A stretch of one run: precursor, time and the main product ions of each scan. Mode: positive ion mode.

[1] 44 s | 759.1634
604.1449	10
603.1504	48
544.0613	7
543.1254	8
484.1100	19
483.0998	100
481.0746	8
458.5325	7
437.0516	22
436.0585	9
435.0588	63
419.0483	14
418.0542	7
417.0485	36
390.4645	7
381.0735	9
365.1032	9
333.0468	7
321.0497	53
297.0490	7
279.0418	56
261.0308	23

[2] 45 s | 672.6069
622.0322	21
557.0648	6
458.0288	7
423.0945	7
365.1181	23
362.0961	100
353.0930	33
344.0790	7
323.0958	7
321.0482	15
299.9699	10
281.0763	10
272.0627	28
263.0597	23
261.0274	15
251.0554	8
242.0564	7
201.0449	7
200.0423	13
191.0381	19
182.0280	7
163.0260	8

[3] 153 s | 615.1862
385.4694	3
338.1060	20
337.1028	100
301.0700	18
279.0885	4

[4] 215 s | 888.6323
824.3817	5
808.1883	5
805.2997	5
804.5969	5
785.7718	8
731.5459	6
725.0888	5
644.2847	6
477.1948	7
449.2044	7
348.1505	9
287.1770	13
286.1748	100
219.1106	15
211.1449	28
201.0870	6
191.1151	8
189.1199	8
184.1532	8
183.1488	41
129.1023	9
120.0842	10

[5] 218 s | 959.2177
859.3996	4
858.8944	8
858.6487	3
858.3983	7
385.2430	7
287.1791	21
286.1752	100
211.1426	32
189.1236	7
183.1484	22
143.1192	4

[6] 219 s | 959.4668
859.3981	4
858.9036	4
858.3984	7
830.6368	3
287.1772	10
286.1754	100
212.1477	4
211.1445	18
189.1214	3
184.1526	6
183.1488	14
86.0992	3

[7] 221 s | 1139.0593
1139.0594	15
1120.2897	6
1068.5215	5
1068.0803	5
1068.0178	5
1067.5046	10
1065.5264	5
1042.9653	5
1038.4915	8
1036.2253	5
1010.2308	5
416.2139	5
385.2477	6
302.1971	5
287.1777	20
286.1776	100
212.1539	4
211.1446	13
189.1204	8
183.1476	7
143.1186	5
86.0968	5

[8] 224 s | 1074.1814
979.7932	5
979.4759	4
979.1574	6
979.1129	7
940.7756	6
940.4386	3
939.7590	6
903.3758	3
902.7369	5
902.0744	4
896.4105	4
845.7204	4
845.3746	3
674.8495	3
385.2467	5
288.1880	3
287.1787	10
286.1753	100
211.1438	22
189.1235	11
184.1550	4
183.1500	5

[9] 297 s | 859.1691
697.3651	19
624.3726	24
604.3365	19
507.2217	21
453.2457	19
436.2510	25
354.1750	28
327.1694	16
325.1828	19
323.1710	19
245.1283	18
243.1435	21
226.1515	19
226.1175	100
211.1445	35
198.1232	39
183.1479	39
169.1357	18
159.0894	16
120.0836	17
115.0863	19
110.0722	37

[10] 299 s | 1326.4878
624.3690	21
598.3031	25
480.3198	26
470.2454	19
453.2519	16
440.2463	19
437.2579	15
436.2509	37
421.2774	15
410.2376	27
382.2448	17
367.2347	29
339.1996	18
323.1704	20
282.1846	31
268.1687	16
226.1158	100
217.1334	22
211.1429	42
198.1220	39
183.1468	49
120.0817	22

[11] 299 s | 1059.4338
946.5330	13
729.4196	18
624.3752	15
598.3006	13
511.2866	12
470.2444	15
453.2415	19
437.2604	14
436.2586	30
422.2423	13
354.1755	20
339.1967	13
327.1660	14
324.2271	13
323.1721	31
309.1524	14
226.1173	100
211.1431	51
198.1217	28
183.1481	41
169.1314	16
129.1034	12

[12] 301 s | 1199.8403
946.5324	18
687.3807	37
640.3691	22
624.3740	19
607.3537	15
598.2990	18
511.2893	30
437.2595	15
436.2547	27
367.2368	23
327.1653	18
323.1722	22
309.1570	21
260.1062	18
227.1198	19
226.1188	100
211.1454	27
198.1262	21
183.1495	45
171.1137	15
136.0746	27
129.1038	18

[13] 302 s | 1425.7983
1190.9095	13
1190.6652	20
1190.1592	15
1059.6117	15
952.3253	12
697.3718	20
640.8798	15
640.3782	21
624.3654	35
598.3014	20
511.2857	31
470.2458	16
437.2577	22
436.2540	83
408.2607	18
342.1847	12
327.1654	18
323.1702	23
226.1176	100
211.1436	26
198.1219	17
183.1481	31

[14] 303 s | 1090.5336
776.4633	21
624.3698	18
566.3311	15
511.2874	17
470.2409	19
453.2493	31
436.2520	33
410.2387	27
367.2348	18
354.1747	15
340.1641	19
339.2087	17
327.1653	18
323.1711	31
268.1635	25
226.1181	100
211.1431	48
198.1260	21
197.1289	20
183.1479	37
169.0999	15
136.0752	20

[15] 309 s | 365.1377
363.2025	8
345.9279	4
321.8920	4
321.1093	5
320.9354	5
258.0923	4
256.9436	6
256.1296	4
255.1140	11
238.1131	4
237.0999	100
221.0997	4
220.0953	8
219.0905	13
217.9029	5
205.0604	4
202.0620	5
193.9856	4
169.0239	5
167.0129	4
163.0311	6
152.0577	6

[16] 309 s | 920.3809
753.4461	14
640.8864	12
640.3776	22
624.3676	22
598.3072	14
511.2858	14
507.2233	17
436.2576	16
354.1749	31
327.1666	24
323.1697	23
233.1264	12
227.1182	12
226.1539	17
226.1175	100
217.1323	14
211.1440	46
198.1237	20
183.1481	61
169.1346	17
115.0870	18
110.0723	12

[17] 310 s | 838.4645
816.8992	15
437.2196	18
436.2544	18
410.2386	17
354.1783	31
325.1837	15
323.1686	29
318.1365	18
294.1850	15
245.1246	16
233.1285	18
227.1024	18
226.1188	100
217.1373	26
211.1445	38
200.1364	16
198.1250	34
197.1287	15
183.1476	40
169.1330	20
136.0757	28
115.0845	15

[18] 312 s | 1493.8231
1144.6531	18
1060.6162	22
1059.6115	17
946.5270	21
862.4800	16
625.3749	18
624.3698	24
511.2788	27
507.2198	16
436.2609	69
399.2246	44
381.2114	51
371.2274	15
339.1996	21
323.1689	19
286.1416	54
268.1306	54
227.1208	23
226.1163	100
211.1413	16
185.0894	18
183.1502	18

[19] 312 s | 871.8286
816.3987	16
604.3221	14
470.2373	12
453.2464	13
419.2340	13
379.1718	12
354.1773	17
340.1628	22
339.1969	12
327.2020	12
327.1618	19
322.1714	14
295.1798	14
268.1653	16
227.1133	13
226.1160	100
211.1423	32
183.1519	42
181.0986	14
169.1320	20
136.0739	14
129.1002	17

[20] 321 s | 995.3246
624.3617	19
511.2859	30
487.2257	13
452.2868	16
436.2514	27
410.2368	14
381.2084	15
367.2346	14
354.1780	18
339.2025	18
323.1750	18
274.1213	14
268.1672	20
245.1331	25
240.0958	14
227.1180	15
226.1198	100
212.1457	14
211.1447	49
205.1193	18
198.1264	18
183.1480	35

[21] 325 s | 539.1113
539.1100	100
505.1206	7
495.2502	7
494.2207	9
481.1022	17
466.1017	9
464.0947	7
460.8916	6
457.0780	7
451.0991	7
438.0977	7
426.0771	6
381.1952	8
361.0490	8
360.4146	7
359.1454	9
356.8676	7
346.0054	7
327.0079	6
284.0687	9
232.8951	8
229.1178	6

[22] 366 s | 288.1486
283.2493	5
283.1456	22
266.1350	5
265.1292	100
249.1293	6
247.1193	57
245.0942	8
229.1127	15
221.9791	7
211.1002	14
186.0651	5
184.9898	6
173.1315	7
172.8977	6
171.8782	5
171.0184	5
153.9043	6
149.0157	7
143.0171	7
134.9371	5
110.9655	5
82.9597	6

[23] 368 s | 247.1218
247.1213	100
235.0819	13
229.1108	37
229.0717	15
211.1005	49
185.0289	14
183.0746	14
180.0247	13
175.0765	13
173.0428	15
157.9012	16
132.9639	13

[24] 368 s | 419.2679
417.2325	5
417.1078	4
406.1240	4
359.1495	5
300.0959	4
291.0076	4
284.9621	4
283.1437	10
283.0442	5
279.0873	4
267.9079	5
267.1408	5
266.1339	19
265.1305	100
248.1249	4
247.1217	57
229.1135	14
217.9955	4
211.1039	15
210.9382	5
194.0667	5
168.8670	5

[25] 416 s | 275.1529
275.1519	100
261.0659	2
258.1520	1
257.1422	16
253.0806	2
250.1348	2
241.1639	2
240.1402	5
239.1338	17
233.1283	1
233.1040	2
223.1466	3
221.1380	1
217.0687	2
215.0271	1
204.1413	2
153.0137	1
151.0352	2
149.0160	1
146.9924	3
145.0173	2
119.0515	2

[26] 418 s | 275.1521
275.1522	100
259.1247	1
258.1472	2
257.1434	30
240.1415	1
239.1306	13
238.8252	1
236.0865	2
235.1256	1
233.1288	1
228.9357	1
213.0905	2
187.0280	2
177.0437	1
165.0599	1
164.1316	1
159.0325	1
153.0433	3
153.0166	1
149.0238	3
142.1100	1
137.0237	1

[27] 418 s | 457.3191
311.1736	7
294.1621	7
293.1643	56
277.1890	10
277.1494	4
276.1557	10
275.2029	3
275.1529	100
257.1408	19
239.1281	12

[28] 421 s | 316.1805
313.1221	4
294.1645	7
293.1638	47
278.1960	5
277.1583	6
276.1528	11
275.1523	100
274.8221	4
273.1128	5
257.1429	27
239.1329	14
239.0920	4
223.9482	4
219.1835	6
213.0264	4
197.0870	4
194.0481	4
183.0034	4
149.0564	21
140.9808	4
121.0999	4
105.0320	11

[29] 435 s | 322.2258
305.1812	8
304.1870	17
303.1862	100
302.1746	7
301.1670	16
286.1877	8
285.2437	17
285.1682	18
267.1634	18
223.0480	29
217.8547	6
185.0304	12
178.9996	6
167.0218	39
158.9324	6
149.0118	56
134.0096	9
131.0021	19
112.0271	12
110.1026	7
109.0298	7
95.0895	6

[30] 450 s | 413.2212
411.0833	7
403.2998	6
394.9707	8
367.2030	7
359.8546	9
330.1966	8
329.8619	7
329.2010	100
323.2169	8
312.1874	15
311.1913	76
301.1007	6
293.1812	33
274.9289	8
268.0461	7
265.2952	6
253.0768	6
196.9946	8
168.0259	10
158.9273	7
149.0629	7
141.0189	7

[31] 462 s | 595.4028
337.1936	4
336.1909	17
335.1893	100
318.1827	11
317.1781	66

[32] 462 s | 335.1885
335.1883	100
333.1465	11
331.1351	7
329.1198	7
318.1832	14
317.1815	74
297.1417	8
226.0419	7
223.0235	6
213.0399	6
191.0353	12
189.0036	11
183.0146	7
174.9879	14
170.9931	8
167.0237	7
166.9973	13
165.0037	12
146.9966	6
142.9971	8
140.9845	13
130.9986	9

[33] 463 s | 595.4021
336.1928	17
335.1890	100
319.2080	4
318.1831	10
317.1774	68
301.1995	4

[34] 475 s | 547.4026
331.2057	4
330.2017	20
329.1995	100
312.1915	20
311.1906	93
294.1883	5
293.1781	32

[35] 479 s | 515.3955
406.2509	6
405.2523	20
388.2504	16
387.2374	31
351.7538	6
350.7596	20
350.2545	73
349.2209	16
332.2228	13
331.2173	100
314.2231	9
313.2692	8
313.2034	24
295.1958	24
239.2435	6
231.1444	59
224.0549	11
223.0491	70
167.0224	23
149.0106	16
131.0009	9
112.0259	14

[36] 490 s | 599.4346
356.2232	7
355.2155	25
339.2048	4
338.2068	19
337.2062	100
319.1932	22

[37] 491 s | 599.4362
355.2154	24
339.2083	3
338.2073	19
337.2051	100
320.1981	8
319.1945	20

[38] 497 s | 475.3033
429.3093	7
420.2328	10
381.3001	8
369.2174	6
367.0667	8
364.1893	10
363.2538	8
363.1686	55
345.2119	5
337.2001	8
308.1136	6
307.1098	83
252.0465	19
251.0453	100
250.9199	6
222.9294	6
203.0262	7
192.9934	7
187.9900	5
173.0461	6
164.9670	6
139.0723	5

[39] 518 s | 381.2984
213.0426	19
209.0814	21
203.0252	40
201.0010	18
199.0221	41
191.0011	33
190.0049	21
189.0055	100
187.0091	20
185.0109	73
181.0530	19
176.9852	28
174.9901	69
171.0308	19
170.9942	46
167.0351	18
161.0099	32
156.9806	22
153.0225	31
145.0151	18
144.9957	18
131.0006	39

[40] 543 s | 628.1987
373.0967	12
371.1038	24
359.0285	30
357.0712	18
356.0707	32
355.0721	90
341.0222	13
303.0223	17
300.0706	9
299.0627	100
297.0818	8
286.0113	15
285.0144	40
281.0499	13
270.8750	7
268.9785	7
266.9993	14
225.0420	33
224.0711	9
223.0632	71
207.0367	9
167.0583	7

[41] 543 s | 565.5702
501.8611	6
445.2182	7
406.7140	5
365.1066	10
311.3120	12
310.3105	100
309.3265	17
303.1147	7
299.3130	12
283.2856	21
282.2775	75
281.3017	9
280.9031	6
264.2762	7
252.0389	9
184.0715	6
179.0436	8

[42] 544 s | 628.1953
429.0898	16
374.0824	6
373.0818	15
371.1014	11
361.0274	6
360.0273	11
359.0294	23
357.0725	19
356.0749	28
355.0710	100
341.0209	15
303.0175	11
301.0642	9
300.0640	13
299.0640	57
285.0096	30
281.0524	16
268.0001	7
266.9994	22
225.0421	36
223.0646	58
167.0577	12

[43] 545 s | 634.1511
634.1566	100
631.4313	13
593.3550	11
424.3066	13
398.0463	11
375.0755	15
365.1055	16
364.0425	17
362.0444	12
357.0686	11
356.0642	21
337.1076	13
304.0210	11
300.0612	20
288.0104	11
286.0142	11
285.0087	13
268.9812	11
227.0410	13
203.0922	12
143.9583	12
137.0711	11

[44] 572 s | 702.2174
699.4462	12
698.9543	10
445.1223	11
430.0949	12
429.0896	27
373.0893	15
371.1058	24
361.0246	12
360.0276	20
359.0300	58
357.0681	19
356.0711	46
355.0707	100
341.0193	32
299.0607	66
285.0098	27
281.0504	14
266.9991	11
225.0482	17
223.0636	50
184.0724	77
167.0562	11

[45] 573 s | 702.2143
429.0879	17
373.0808	16
371.0997	18
361.0268	8
360.0290	9
359.0281	45
357.0701	14
356.0721	30
355.0704	100
341.0192	12
303.0218	15
300.0619	13
299.0623	58
297.0837	8
286.0127	11
285.0091	33
281.0529	12
225.0447	30
224.0661	13
223.0649	45
184.0731	37
167.0555	11

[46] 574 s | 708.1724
708.1757	100
432.0829	10
430.1032	8
373.0998	20
361.0243	12
360.0318	15
359.0693	10
358.0716	12
357.0660	20
355.0663	15
301.0547	14
300.0625	10
297.0878	9
288.0034	9
229.0302	15
227.0428	15
225.0642	13
225.0399	8
224.0669	17
185.0750	9
184.0754	37
169.0481	15

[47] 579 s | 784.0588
759.7305	5
738.4879	6
737.5134	5
725.5206	5
679.4749	10
621.4202	5
603.5396	5
601.5244	6
563.3813	7
505.3375	4
456.0557	4
448.3016	9
447.2990	7
389.2566	8
313.2304	4
313.2079	4
291.2068	6
233.1740	9
184.0729	100
144.0193	5
115.0775	4
101.0954	4

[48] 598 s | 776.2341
429.0899	25
373.0826	16
372.1038	11
371.1016	24
361.0302	9
360.0328	11
359.0282	40
357.0693	18
356.0723	44
355.0707	100
341.0218	8
303.0195	10
301.0609	15
300.0629	18
299.0619	54
297.0807	9
285.0098	22
281.0533	13
239.0941	8
225.0441	12
223.0626	28
167.0557	15

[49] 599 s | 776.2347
445.1206	7
429.0892	24
373.0903	15
372.1054	10
371.0997	26
361.0240	8
360.0302	12
359.0275	50
357.0684	19
356.0705	35
355.0719	100
341.0182	15
303.0218	10
301.0603	7
300.0612	11
299.0606	53
285.0106	41
281.0501	11
225.0408	7
224.0643	9
223.0634	35
167.0552	8

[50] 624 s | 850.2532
446.1194	7
445.1215	9
431.0883	6
430.0921	6
429.0883	21
373.0875	13
372.1047	8
371.1030	24
360.0308	10
359.0287	49
357.0679	16
356.0683	25
355.0710	100
341.0175	13
300.0662	6
299.0623	37
297.0850	7
285.0105	13
281.0498	10
225.0430	10
223.0660	19
167.0541	8

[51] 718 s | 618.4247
558.0077	81
540.1527	40
539.9973	100
528.3410	39
476.0821	35
455.9904	44
395.9820	37
393.9717	44
333.9573	54
304.9484	35
291.9365	41
291.2317	96
247.2032	100
245.0152	39
228.9829	52
226.9746	36
149.1325	39
147.1049	50
135.9733	39

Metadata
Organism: Homo sapiens
Instrument: maXis
Material: breast milk
Clinical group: healthy
Method: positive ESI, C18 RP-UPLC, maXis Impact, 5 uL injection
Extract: methanol-water (4:1)
Keywords: breast milk, GNPS, SEED CMI
